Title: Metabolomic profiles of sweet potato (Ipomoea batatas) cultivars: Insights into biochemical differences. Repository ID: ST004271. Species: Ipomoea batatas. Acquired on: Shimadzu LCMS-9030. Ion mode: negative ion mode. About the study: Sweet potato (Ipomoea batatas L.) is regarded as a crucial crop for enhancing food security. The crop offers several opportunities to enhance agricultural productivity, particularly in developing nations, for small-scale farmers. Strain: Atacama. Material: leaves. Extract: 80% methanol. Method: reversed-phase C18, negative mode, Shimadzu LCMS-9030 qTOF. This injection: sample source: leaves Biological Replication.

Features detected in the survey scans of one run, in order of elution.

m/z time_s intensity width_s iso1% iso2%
433.599 225 1.3e3 12 - -
597.139 225 1.3e3 1 - -
423.159 225 1.2e3 3 - -
653.171 225 1.2e3 5 - -
811.216 225 1.1e3 4 - -
720.158 225 1.0e3 8 - -
514.113 225 4.2e3 4 44 -
545.131 225 3.7e3 4 49 -
433.113 225 2.8e3 2 - -
659.127 225 2.7e3 4 - -
385.164 225 2.7e3 3 - -
927.224 225 2.4e3 10 56 -
488.097 225 1.9e3 8 67 -
837.229 225 1.5e3 3 - -
542.137 225 1.5e3 3 - -
855.198 225 1.4e3 4 - -
345.100 225 1.3e3 3 - -
753.170 225 1.2e3 5 65 -
522.106 225 1.1e3 4 - -
743.186 225 1.1e3 2 - -
305.107 225 4.0e3 3 18 -
883.197 225 2.6e3 7 44 -
981.252 225 2.6e3 6 - -
787.175 225 2.4e3 4 - -
605.152 225 2.2e3 3 41 -
613.123 225 2.1e3 1 - -
393.038 225 1.9e3 2 - -
697.167 225 1.8e3 10 - -
523.120 225 1.8e3 7 51 -
629.153 225 1.7e3 5 - -
689.136 225 1.6e3 4 - -
757.169 225 1.6e3 4 - -
931.255 225 1.5e3 2 - -
713.164 225 1.5e3 2 - -
549.126 225 1.5e3 3 - -
637.174 225 1.3e3 3 - -
457.136 225 1.3e3 3 - -
983.216 225 1.2e3 4 - -
797.193 225 1.1e3 2 - -
663.176 226 3.6e3 2 37 92
433.205 226 2.6e3 4 - -
498.119 226 2.0e3 3 - -
901.237 226 2.0e3 9 43 -
755.188 226 1.7e3 3 - -
801.191 226 1.3e3 5 - -
675.137 226 1.1e3 5 - -
882.185 226 1.5e3 3 - -
610.148 226 1.4e3 2 - -
583.111 226 1.3e3 4 - -
707.149 226 3.0e3 2 - -
403.068 226 1.6e3 3 - -
530.127 226 1.3e3 3 - -
788.176 226 1.2e3 4 - -
767.202 226 1.1e3 4 - -
823.234 226 3.5e3 3 20 -
433.098 226 3.4e3 12 - -
813.193 226 3.4e3 2 50 -
741.203 226 3.4e3 2 29 -
881.182 226 2.8e3 3 58 -
857.217 226 1.8e3 4 - -
739.171 226 1.7e3 1 - -
956.254 226 1.7e3 2 - -
985.211 226 1.3e3 4 53 63
633.057 226 1.1e3 3 - -
756.189 226 1.1e3 4 - -
763.210 226 4.0e3 3 38 19
573.057 226 1.8e3 6 - -
481.093 226 1.4e3 5 - -
451.088 226 1.0e3 6 - -
411.134 227 2.8e3 8 27 -
821.108 227 2.1e3 3 52 -
799.203 227 1.7e3 3 - -
357.120 227 1.2e3 3 - -
873.190 227 3.5e3 3 49 -
989.243 227 1.1e3 1 - -
883.231 227 3.5e3 3 33 -
927.260 227 3.5e3 3 - -
819.219 227 2.9e3 5 51 -
517.761 227 1.6e3 2 - -
671.187 227 1.5e3 4 - -
518.181 227 1.2e3 10 - -
533.098 227 1.2e3 2 - -
839.176 227 1.1e3 2 - -
516.395 227 2.8e3 8 - -
516.503 227 2.7e3 9 - -
517.092 227 2.3e3 10 - -
517.054 227 2.1e3 8 - -
739.165 227 2.1e3 3 - -
512.862 227 1.5e3 1 - -
517.622 227 1.5e3 8 - -
984.292 227 1.4e3 5 72 -
512.397 227 1.1e3 2 - -
523.073 227 1.1e3 3 - -
515.543 228 3.7e3 2 - -
515.995 228 3.5e3 2 - -
516.774 228 3.2e3 9 - -
517.019 228 2.3e3 9 37 32
516.343 228 2.3e3 6 - -
517.758 228 1.6e3 7 - -
518.214 228 1.5e3 9 - -
512.635 228 1.5e3 2 - -
512.820 228 1.4e3 4 - -
781.140 228 1.3e3 3 76 -
515.861 228 3.1e3 9 - -
516.473 228 2.7e3 9 45 -
807.210 228 1.7e3 6 57 53
513.002 228 1.7e3 3 - -
516.931 228 1.2e3 4 51 -
512.925 228 1.1e3 1 - -
516.636 228 3.9e3 7 48 -
516.287 228 3.1e3 5 94 -
983.287 228 2.5e3 6 - -
517.673 228 2.2e3 8 53 -
738.170 228 1.9e3 5 - -
517.785 228 1.4e3 9 - -
335.078 228 1.4e3 6 - -
928.264 228 1.3e3 5 - -
515.938 228 4.1e3 7 - -
903.238 228 3.3e3 4 45 -
516.556 228 2.9e3 8 - -
517.595 228 2.1e3 8 - -
605.115 228 1.5e3 11 - -
516.903 228 1.3e3 10 - -
514.863 228 1.3e3 2 - -
518.574 228 1.2e3 8 - -
512.142 228 1.1e3 2 - -
516.692 229 4.1e3 8 - -
516.744 229 4.0e3 6 - -
516.314 229 2.7e3 3 - -
517.559 229 2.6e3 3 - -
518.647 229 1.4e3 6 - -
515.570 229 4.4e3 8 59 -
515.485 229 4.3e3 8 - -
598.106 229 2.7e3 10 - -
516.805 229 2.6e3 9 - -
517.732 229 2.2e3 10 49 26
517.203 229 2.1e3 9 95 -
511.248 229 1.3e3 2 - -
565.252 229 1.2e3 6 - -
516.587 229 4.0e3 8 - -
515.885 229 3.9e3 8 - -
515.515 229 3.9e3 7 - -
515.835 229 3.9e3 8 - -
806.207 229 3.6e3 5 - -
516.614 229 3.1e3 7 - -
442.126 229 2.2e3 5 - -
387.110 229 1.8e3 6 - -
517.234 229 1.6e3 17 - -
517.514 229 1.5e3 3 39 -
883.142 229 1.4e3 4 52 -
516.445 229 1.4e3 4 31 -
518.049 229 1.0e3 4 - -
515.784 229 4.2e3 8 - -
179.035 229 2.2e3 8 - -
516.841 229 2.2e3 10 39 -
911.279 229 1.1e3 4 - -
517.297 229 1.1e3 8 - -
516.664 229 3.5e3 10 - -
511.685 229 1.2e3 2 - -
135.045 230 3.1e3 9 - -
513.202 230 2.9e3 9 - -
515.462 230 1.4e3 3 - -
512.609 230 1.3e3 2 - -
516.017 230 3.6e3 9 - -
516.717 230 3.4e3 8 - -
627.109 230 3.0e3 11 - -
739.177 230 2.0e3 2 - -
301.035 230 2.0e3 8 - -
611.117 230 1.2e3 11 - -
513.141 230 1.2e3 2 - -
544.049 230 1.1e3 10 - -
517.176 230 1.0e3 5 - -
483.007 230 1.9e3 5 27 -
191.015 230 1.6e3 6 - -
518.074 230 1.5e3 6 - -
516.986 230 1.5e3 8 - -
741.134 230 1.3e3 5 - -
178.994 230 1.3e3 4 - -
823.224 230 1.2e3 4 - -
516.529 230 2.6e3 8 - -
615.046 230 2.3e3 8 - -
512.139 230 1.8e3 7 - -
512.768 230 1.4e3 2 - -
639.157 230 1.3e3 6 - -
814.214 230 1.2e3 3 - -
515.053 231 3.7e3 2 - -
543.046 231 3.4e3 10 - -
339.051 231 2.1e3 6 - -
575.141 231 3.9e3 4 - -
599.145 231 3.2e3 4 40 -
515.534 231 2.8e3 5 - -
666.209 231 1.9e3 4 42 -
323.065 231 1.7e3 2 - -
679.181 231 1.6e3 3 - -
517.268 231 1.4e3 10 - -
513.733 231 1.1e3 1 - -
415.128 231 1.1e3 4 - -
905.233 231 1.1e3 4 - -
512.293 231 1.4e3 1 - -
599.108 231 1.1e3 13 - -
